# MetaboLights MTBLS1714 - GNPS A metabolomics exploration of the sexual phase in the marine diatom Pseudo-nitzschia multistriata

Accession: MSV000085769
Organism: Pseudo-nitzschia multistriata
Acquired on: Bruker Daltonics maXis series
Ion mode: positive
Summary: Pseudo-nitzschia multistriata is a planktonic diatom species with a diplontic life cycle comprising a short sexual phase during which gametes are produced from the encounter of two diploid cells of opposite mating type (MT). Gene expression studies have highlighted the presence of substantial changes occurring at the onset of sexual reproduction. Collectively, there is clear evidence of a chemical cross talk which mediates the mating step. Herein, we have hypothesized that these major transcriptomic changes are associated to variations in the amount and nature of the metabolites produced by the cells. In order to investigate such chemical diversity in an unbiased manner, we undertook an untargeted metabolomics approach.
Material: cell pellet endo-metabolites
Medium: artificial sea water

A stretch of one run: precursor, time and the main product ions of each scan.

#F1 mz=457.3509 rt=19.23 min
[
457.3508, 999;
455.3352, 143
]

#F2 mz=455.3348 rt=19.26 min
[
455.3358, 999
]

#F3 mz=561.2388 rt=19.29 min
[
561.2383, 999;
561.3993, 50
]

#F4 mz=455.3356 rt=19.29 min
[
455.3356, 999
]

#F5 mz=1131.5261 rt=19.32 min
[
593.2765, 999;
594.2797, 421;
533.2552, 364;
461.2334, 178;
460.2254, 167;
534.2585, 160;
505.2242, 134;
595.2823, 74;
447.2190, 71;
506.2280, 51;
431.1869, 42;
462.2352, 40
]

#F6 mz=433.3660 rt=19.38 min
[
433.3661, 999;
375.3247, 360;
431.3502, 243;
376.3269, 54
]

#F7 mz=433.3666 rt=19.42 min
[
433.3659, 999;
375.3234, 312;
431.3495, 274;
376.3266, 82;
431.3140, 68
]

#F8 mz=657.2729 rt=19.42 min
[
657.2726, 999;
655.5344, 99;
368.3537, 76;
369.3568, 58;
109.1011, 53
]

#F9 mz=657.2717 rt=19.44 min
[
657.2722, 999;
301.2119, 115;
381.2976, 62;
655.5339, 54;
369.3554, 43;
109.1007, 42;
368.3528, 38;
377.2417, 28
]

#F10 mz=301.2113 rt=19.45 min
[
301.2115, 999;
258.2510, 129;
85.1012, 40;
71.0855, 35;
257.2464, 34;
299.3503, 34
]

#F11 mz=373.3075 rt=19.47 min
[
373.3078, 999;
299.1638, 132
]

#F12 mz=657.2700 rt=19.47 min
[
657.2707, 999;
109.1016, 212;
301.2121, 113
]

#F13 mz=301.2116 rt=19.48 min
[
301.2116, 999;
258.2513, 146;
71.0855, 38
]

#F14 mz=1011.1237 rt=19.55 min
[
681.4110, 999;
682.4141, 483;
683.4174, 113;
681.9136, 24;
684.4206, 22;
109.1014, 20
]

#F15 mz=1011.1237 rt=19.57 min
[
681.4108, 999;
682.4142, 453;
683.4167, 119;
681.9117, 33;
109.1011, 22;
684.4192, 20
]

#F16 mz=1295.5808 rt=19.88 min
[
659.2859, 999;
660.2895, 360;
977.9366, 135;
1295.5834, 124;
977.4343, 119;
978.4368, 79;
661.2920, 71;
659.7868, 38;
978.9399, 34;
391.1632, 29
]

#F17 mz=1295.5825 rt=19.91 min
[
659.2864, 999;
660.2895, 378;
1295.5824, 188;
977.9373, 100;
977.4360, 80;
661.2921, 75;
978.4390, 51;
659.7888, 27;
391.1637, 26;
978.9393, 23
]

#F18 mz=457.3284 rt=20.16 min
[
457.3290, 999;
455.3697, 131
]

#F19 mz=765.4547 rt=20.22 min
[
765.4539, 999;
489.2438, 55
]

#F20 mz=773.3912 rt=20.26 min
[
773.3907, 999;
409.1746, 203;
661.3018, 202;
455.1360, 130;
226.9516, 63;
662.3034, 61;
771.6465, 57;
410.1778, 41;
95.0850, 41;
90.9768, 40;
113.0963, 37
]

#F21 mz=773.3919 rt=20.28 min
[
773.3906, 999;
409.1753, 183;
661.3017, 154;
455.1357, 113;
226.9516, 85;
447.2876, 69;
662.3081, 56;
410.1778, 44;
113.0961, 42;
771.6460, 40;
181.0259, 37;
95.0855, 36;
362.9269, 31
]

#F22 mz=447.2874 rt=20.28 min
[
447.2869, 999;
445.3651, 806;
445.3286, 44
]

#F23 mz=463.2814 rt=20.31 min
[
463.2807, 999;
461.3596, 89;
407.2201, 66;
461.3942, 46
]

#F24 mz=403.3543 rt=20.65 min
[
403.3542, 999;
401.3390, 192
]

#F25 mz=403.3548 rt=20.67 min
[
403.3542, 999;
401.3389, 228;
129.9874, 52
]

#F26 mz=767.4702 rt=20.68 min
[
767.4705, 999;
489.2471, 74;
226.9502, 48
]

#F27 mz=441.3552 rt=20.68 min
[
441.3550, 999;
439.3400, 141;
439.3763, 85
]

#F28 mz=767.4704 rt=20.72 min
[
767.4702, 999;
491.2605, 47;
489.2447, 24;
85.0285, 21;
517.2792, 20;
97.0280, 20
]

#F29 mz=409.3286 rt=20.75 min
[
409.3287, 999;
407.3500, 72
]

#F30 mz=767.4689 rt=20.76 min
[
767.4700, 999;
491.2605, 52;
492.2640, 24;
91.0537, 20;
93.0703, 20;
517.2786, 18
]

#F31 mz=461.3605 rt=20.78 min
[
461.3597, 999;
459.3801, 344;
231.1355, 130;
407.2194, 59;
459.3496, 39;
421.2714, 35;
153.0524, 30
]

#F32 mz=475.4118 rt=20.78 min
[
475.4110, 999;
473.3948, 289;
417.3698, 216;
473.3542, 93;
418.3722, 90;
361.3091, 33;
136.0520, 28
]

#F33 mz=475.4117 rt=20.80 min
[
475.4118, 999;
473.3963, 201;
417.3703, 199;
473.3563, 74;
418.3737, 60;
389.3398, 21
]

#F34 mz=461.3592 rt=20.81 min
[
461.3600, 999;
407.2193, 471;
459.3806, 314;
408.2227, 72;
363.2305, 51;
421.2714, 44;
459.3450, 38;
235.1298, 28
]

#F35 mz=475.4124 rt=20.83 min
[
475.4122, 999;
473.3955, 226;
417.3706, 215;
473.3475, 97;
418.3740, 68;
361.3083, 38
]

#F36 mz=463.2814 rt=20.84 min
[
407.2195, 999;
461.3600, 345;
408.2240, 261;
461.3958, 125;
363.2305, 113;
463.2799, 112;
393.2983, 98;
329.2420, 70
]

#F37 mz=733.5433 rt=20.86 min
[
733.5427, 999;
393.2979, 89;
226.9529, 24;
731.5250, 23
]

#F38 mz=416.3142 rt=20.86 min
[
416.3132, 999;
138.0917, 106;
414.2691, 48
]

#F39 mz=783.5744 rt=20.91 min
[
393.2980, 999;
413.2667, 509;
394.3019, 230;
414.2698, 152;
393.3344, 124;
394.3358, 30;
395.3054, 25;
415.2722, 22
]

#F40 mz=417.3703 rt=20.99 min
[
417.3701, 999;
415.3547, 138
]

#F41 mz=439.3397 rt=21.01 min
[
439.3389, 999;
371.2889, 33;
437.3597, 21
]

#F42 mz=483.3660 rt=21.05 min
[
483.3660, 999;
481.3521, 47;
417.3709, 30
]

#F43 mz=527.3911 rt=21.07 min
[
527.3909, 999;
525.3746, 52
]

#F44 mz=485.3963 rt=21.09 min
[
485.3951, 999;
483.3672, 198;
483.4017, 64;
427.3015, 54
]

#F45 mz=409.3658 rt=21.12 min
[
409.3654, 999;
407.3486, 76;
354.2548, 47
]

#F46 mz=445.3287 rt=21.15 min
[
445.3291, 999;
443.3350, 106;
193.0845, 26
]

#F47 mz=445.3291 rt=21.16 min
[
445.3289, 999;
443.3336, 70
]

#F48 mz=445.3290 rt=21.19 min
[
445.3287, 999;
443.3350, 106
]

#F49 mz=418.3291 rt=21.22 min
[
418.3289, 999;
140.1076, 233;
69.0697, 20;
141.1112, 19;
97.0650, 15
]

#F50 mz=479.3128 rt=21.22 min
[
432.2998, 999;
433.3030, 387;
391.2246, 363;
392.2295, 130;
381.2043, 88;
417.2762, 80;
477.4265, 49;
477.3330, 45;
382.2075, 42;
434.3067, 42;
477.3912, 41
]

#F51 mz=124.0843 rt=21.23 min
[
124.0870, 999;
122.0964, 370;
83.0606, 62;
79.0543, 33;
64.9270, 22
]

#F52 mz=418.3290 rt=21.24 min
[
418.3290, 999;
140.1068, 275;
141.1101, 24;
96.0810, 15;
97.0646, 14;
69.0694, 10;
416.3582, 9
]

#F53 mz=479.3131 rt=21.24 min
[
432.2999, 999;
391.2237, 320;
433.3035, 304;
392.2292, 122;
381.2031, 88;
417.2765, 73;
434.3064, 36;
393.2325, 27;
228.1494, 26;
477.4267, 25;
477.3913, 20
]

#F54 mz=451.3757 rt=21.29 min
[
451.3761, 999;
341.1362, 219;
449.3382, 31;
342.1401, 28;
449.3609, 22;
449.3960, 22
]

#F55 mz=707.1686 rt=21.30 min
[
707.1693, 999;
707.4134, 39;
707.4901, 29
]

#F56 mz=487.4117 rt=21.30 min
[
487.4125, 999;
485.3964, 276;
485.3608, 49;
124.0863, 22
]

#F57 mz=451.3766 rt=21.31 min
[
451.3770, 999;
341.1364, 144;
124.0871, 19;
342.1420, 16;
449.3606, 16;
411.3275, 11;
449.3362, 10;
123.0421, 10;
449.3944, 9;
125.0218, 8
]

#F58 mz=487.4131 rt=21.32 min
[
487.4126, 999;
485.3973, 145;
485.3621, 20;
124.0872, 12;
375.2085, 7
]

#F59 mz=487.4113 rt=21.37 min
[
487.4128, 999;
485.3968, 100;
485.3612, 65
]

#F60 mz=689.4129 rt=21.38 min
[
411.1170, 999;
379.0904, 482;
412.1202, 193;
689.4139, 128;
380.0939, 106;
413.1227, 36;
381.0959, 22;
335.1004, 22
]
